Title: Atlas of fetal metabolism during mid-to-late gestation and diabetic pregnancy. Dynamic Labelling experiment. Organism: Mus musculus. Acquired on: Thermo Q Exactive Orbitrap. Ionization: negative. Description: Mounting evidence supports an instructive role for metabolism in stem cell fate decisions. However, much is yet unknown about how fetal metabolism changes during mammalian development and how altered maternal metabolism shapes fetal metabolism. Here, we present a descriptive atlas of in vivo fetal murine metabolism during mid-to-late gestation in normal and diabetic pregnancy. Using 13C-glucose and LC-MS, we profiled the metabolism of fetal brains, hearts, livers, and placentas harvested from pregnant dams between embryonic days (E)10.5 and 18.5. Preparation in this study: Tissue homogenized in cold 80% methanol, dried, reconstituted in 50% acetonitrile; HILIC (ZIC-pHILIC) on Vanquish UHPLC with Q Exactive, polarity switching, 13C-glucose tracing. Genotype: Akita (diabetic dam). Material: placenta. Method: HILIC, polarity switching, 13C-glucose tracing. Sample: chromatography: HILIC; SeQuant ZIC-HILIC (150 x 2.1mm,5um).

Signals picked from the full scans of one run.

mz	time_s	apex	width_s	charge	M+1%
254.8706	327	1.5e5	39	-	-
210.8807	327	1.3e5	36	-	-
474.7278	327	1.2e5	33	-	-
514.6814	327	1.1e5	33	-	-
219.8810	327	1.1e5	45	-	-
194.9067	327	1.1e5	42	-	-
320.8423	327	9.2e4	45	-	-
98.9471	327	8.7e4	39	-	-
203.9071	327	8.5e4	53	-	-
359.7914	327	8.1e4	33	-	-
270.8478	327	7.7e4	47	-	-
187.9966	327	7.2e4	13	-	-
114.0182	327	6.4e4	39	-	-
124.9866	327	6.1e4	32	-	-
103.0022	327	5.9e4	23	-	-
296.8228	327	4.9e4	29	-	-
317.8215	327	4.8e4	33	-	-
476.7257	327	4.8e4	33	-	-
612.6390	327	4.7e4	29	-	-
143.0447	327	4.7e4	13	-	-
286.1875	327	4.4e4	20	-	-
650.5949	327	4.2e4	29	-	-
163.0233	327	4.2e4	13	-	-
378.7676	327	3.9e4	29	-	-
441.7364	327	3.6e4	29	-	-
554.6734	327	3.2e4	32	-	-
425.7625	327	2.8e4	26	-	-
238.8965	327	2.8e4	35	-	-
124.0502	327	2.8e4	127	-	-
408.7590	327	2.6e4	29	-	-
310.8374	327	2.5e4	19	-	-
305.8230	327	2.2e4	16	-	-
134.9696	327	2.2e4	56	-	-
155.9174	327	2.0e4	33	-	-
481.7287	327	1.9e4	16	-	-
179.9093	327	1.9e4	19	-	-
320.8212	327	1.7e4	22	-	-
195.9407	327	1.6e4	29	-	-
350.8195	327	1.5e4	19	-	-
240.8564	330	1.3e5	36	-	-
214.1073	330	8.8e4	20	-	-
116.9536	330	4.7e4	51	-	-
133.0126	330	3.9e4	23	-	-
570.6465	330	3.5e4	33	-	-
284.8480	330	3.2e4	26	-	-
221.8792	330	2.7e4	39	-	-
359.9317	330	2.5e4	36	-	-
212.8788	330	2.4e4	33	-	-
97.9635	330	2.4e4	33	-	-
441.8768	330	2.2e4	32	-	-
233.0768	330	2.1e4	13	-	-
182.9091	330	1.9e4	23	-	-
148.9511	330	1.8e4	35	-	-
173.9617	330	1.6e4	16	-	-
163.0386	334	1.9e5	16	-	-
282.9883	334	1.5e5	13	-	-
174.0394	334	1.5e5	23	-	-
448.7042	334	1.4e5	16	-	-
258.0141	334	1.1e5	13	-	-
119.0488	334	8.0e4	13	-	-
299.0622	334	7.7e4	16	-	-
504.6703	334	4.9e4	23	-	-
141.9785	334	4.5e4	23	-	-
107.0488	334	4.3e4	26	-	-
366.7587	337	2.0e5	23	-	-
111.0186	337	2.0e5	22	-	-
291.9541	337	1.9e5	13	-	-
287.0512	337	1.6e5	19	-	-
255.9955	337	1.5e5	13	-	-
296.8158	337	1.3e5	26	-	-
368.7564	337	1.1e5	26	-	-
350.7849	337	1.1e5	23	-	-
450.7018	337	9.3e4	16	-	-
314.7881	337	8.5e4	19	-	-
154.0165	337	7.9e4	13	-	-
256.0585	337	7.3e4	19	-	-
375.7591	337	7.2e4	23	-	-
177.0392	337	7.0e4	19	-	-
293.8140	337	6.8e4	19	-	-
245.1132	337	6.0e4	29	-	-
377.7565	337	4.7e4	19	-	-
434.7272	337	4.2e4	19	-	-
410.7488	337	3.7e4	19	-	-
131.0349	337	3.4e4	57	-	-
522.6360	337	3.4e4	16	-	-
258.0554	337	2.9e4	16	-	-
295.8121	337	2.9e4	16	-	-
452.6998	337	2.9e4	19	-	-
412.7463	337	2.3e4	16	-	-
230.8444	340	1.9e5	23	-	-
168.0170	340	1.8e5	13	-	-
278.9085	340	1.7e5	13	-	-
124.0138	340	1.5e5	13	-	-
386.7223	340	1.4e5	16	-	-
187.1074	340	1.3e5	16	-	-
212.8729	340	1.3e5	26	-	-
189.0017	340	1.2e5	13	-	-
99.9347	340	1.1e5	19	-	-
166.0118	340	1.1e5	13	-	-
272.8370	340	1.1e5	26	-	-
